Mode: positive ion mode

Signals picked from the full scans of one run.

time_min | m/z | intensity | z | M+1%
1.50 | 125.023 | 5.7e1 | - | -
1.50 | 141.019 | 4.8e1 | - | -
1.50 | 407.021 | 3.2e1 | - | -
1.51 | 165.052 | 5.5e1 | - | -
1.51 | 222.059 | 4.5e1 | - | -
1.51 | 147.078 | 2.0e1 | - | -
1.51 | 123.005 | 2.0e1 | - | -
1.51 | 193.039 | 1.6e1 | - | -
1.51 | 591.063 | 1.2e1 | - | -
1.51 | 157.012 | 6.2e1 | - | -
1.51 | 247.127 | 3.6e1 | - | -
1.51 | 391.985 | 3.0e1 | - | -
1.51 | 116.066 | 1.3e1 | - | -
1.52 | 147.029 | 4.5e1 | - | -
1.52 | 391.974 | 3.1e1 | - | -
1.52 | 187.111 | 2.8e1 | - | -
1.52 | 365.100 | 1.3e1 | - | -
1.53 | 451.980 | 2.9e1 | - | -
1.53 | 589.067 | 2.8e1 | - | -
1.53 | 162.073 | 1.6e1 | - | -
1.53 | 383.081 | 1.3e1 | - | -
1.53 | 246.968 | 1.2e1 | - | -
1.54 | 215.017 | 5.3e1 | - | -
1.54 | 115.035 | 1.8e1 | - | -
1.55 | 263.015 | 1.8e1 | - | -
1.56 | 229.153 | 6.0e1 | - | -
1.56 | 673.170 | 3.1e1 | - | -
1.56 | 338.086 | 2.3e1 | - | -
1.56 | 289.979 | 1.3e1 | - | -
1.56 | 130.047 | 4.8e1 | - | -
1.56 | 158.954 | 1.8e1 | - | -
1.56 | 175.110 | 1.4e1 | - | -
1.57 | 256.129 | 2.8e1 | - | -
1.57 | 113.964 | 2.7e1 | - | -
1.57 | 305.977 | 1.1e1 | - | -
1.58 | 348.066 | 2.4e1 | - | -
1.58 | 128.950 | 2.1e1 | - | -
1.58 | 188.093 | 1.9e1 | - | -
1.62 | 127.038 | 1.7e1 | - | -
1.63 | 130.050 | 5.4e1 | - | -
